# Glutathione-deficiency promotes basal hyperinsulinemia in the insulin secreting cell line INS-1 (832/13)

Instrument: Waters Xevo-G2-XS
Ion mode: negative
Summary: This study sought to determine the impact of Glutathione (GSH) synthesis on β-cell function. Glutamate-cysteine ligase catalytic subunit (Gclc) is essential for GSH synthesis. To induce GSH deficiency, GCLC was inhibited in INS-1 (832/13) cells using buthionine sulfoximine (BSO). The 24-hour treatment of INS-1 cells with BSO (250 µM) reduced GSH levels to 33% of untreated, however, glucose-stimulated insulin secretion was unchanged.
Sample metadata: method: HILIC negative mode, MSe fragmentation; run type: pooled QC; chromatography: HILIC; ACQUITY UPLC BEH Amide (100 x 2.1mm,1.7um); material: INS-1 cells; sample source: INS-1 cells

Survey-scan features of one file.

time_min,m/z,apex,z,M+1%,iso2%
7.93,238.891,1.8e5,-,-,-
7.93,502.989,1.5e5,-,-,-
7.93,313.923,1.3e5,-,-,-
7.93,845.386,1.2e5,-,-,-
7.93,256.903,1.1e5,-,-,-
7.93,846.053,1.0e5,-,-,-
7.93,384.985,8.9e4,-,-,-
7.95,482.964,6.7e6,1,13,3
7.95,402.996,4.8e5,-,-,-
7.95,298.912,3.7e5,-,-,-
7.95,620.022,9.4e4,-,-,-
7.98,611.147,3.0e6,1,19,9
7.98,611.395,1.4e5,-,-,-
7.98,305.067,1.4e5,2,22,-
7.98,1097.991,9.7e4,-,-,-
8.02,145.098,2.1e6,1,5,-
8.02,481.977,2.5e5,-,-,-
8.02,307.152,2.4e5,-,-,-
8.02,294.082,1.2e5,1,11,-
8.02,480.946,8.1e4,-,-,-
8.04,773.199,3.9e5,1,25,12
8.04,521.983,1.3e5,-,-,-
8.08,136.963,5.3e5,-,-,-
9.51,154.946,1.1e5,-,-,-
9.53,172.958,3.2e5,-,-,-
9.55,232.925,1.1e5,-,-,-
9.71,325.183,9.4e5,1,14,4
9.71,339.200,7.2e5,1,15,4
9.71,311.170,1.7e5,1,14,4
9.76,255.232,5.9e5,-,-,-
9.78,283.263,1.4e5,-,-,-
9.90,248.973,9.5e4,-,-,-
9.97,283.266,1.1e5,-,-,-
10.00,213.079,1.1e5,-,-,-
10.08,76.969,3.0e5,-,-,-
10.08,119.015,1.6e5,1,6,-
10.10,94.980,7.4e5,-,-,-
10.10,172.957,1.9e5,-,-,-
10.10,196.994,1.4e5,-,-,-
10.24,283.263,2.2e5,-,-,-
10.32,237.090,9.0e4,-,-,-
10.54,130.088,8.4e4,-,-,-
